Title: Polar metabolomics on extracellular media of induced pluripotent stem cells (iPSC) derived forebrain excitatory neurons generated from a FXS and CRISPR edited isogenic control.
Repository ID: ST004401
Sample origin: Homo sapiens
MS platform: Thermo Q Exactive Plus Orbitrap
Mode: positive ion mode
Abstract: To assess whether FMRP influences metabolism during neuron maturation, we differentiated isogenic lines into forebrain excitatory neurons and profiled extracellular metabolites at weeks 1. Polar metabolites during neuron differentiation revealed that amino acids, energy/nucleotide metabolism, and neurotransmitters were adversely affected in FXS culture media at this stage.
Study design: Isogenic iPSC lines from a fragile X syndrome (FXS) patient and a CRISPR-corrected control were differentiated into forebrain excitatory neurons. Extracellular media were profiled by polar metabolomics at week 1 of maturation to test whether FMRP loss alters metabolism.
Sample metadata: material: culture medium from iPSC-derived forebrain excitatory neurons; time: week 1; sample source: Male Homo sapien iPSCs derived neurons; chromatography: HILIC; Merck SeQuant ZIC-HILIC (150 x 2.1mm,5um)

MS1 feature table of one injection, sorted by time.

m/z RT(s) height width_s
102.128 815 2.0e5 337
229.166 815 8.2e4 32
233.915 815 5.9e4 84
235.913 815 4.5e4 90
227.102 815 3.0e4 26
137.107 815 3.0e4 16
189.123 815 3.0e4 19
160.133 815 2.9e4 57
153.066 815 2.2e4 13
168.113 815 2.2e4 28
326.280 815 2.1e4 12
141.051 816 2.2e5 36
175.113 816 5.9e4 7
199.015 816 3.5e4 36
166.097 816 2.9e4 112
149.082 817 2.7e4 29
165.102 817 2.6e4 13
274.910 817 2.4e4 15
291.640 817 2.1e4 10
215.094 819 2.8e4 17
105.954 819 2.7e4 46
128.956 819 1.9e4 28
223.954 820 3.6e4 87
286.237 820 3.1e4 46
252.144 820 2.8e4 77
113.060 820 2.4e4 22
74.117 820 2.3e4 75
145.108 822 4.0e4 68
203.184 822 3.1e4 33
211.200 822 2.6e4 83
290.034 822 2.5e4 20
134.071 823 3.2e4 48
220.925 823 2.0e4 17
118.083 825 6.0e4 23
131.129 825 2.7e4 12
124.041 826 1.6e5 22
118.082 826 8.1e4 154
103.055 828 2.5e4 23
123.092 829 3.2e4 42
291.068 829 2.8e4 45
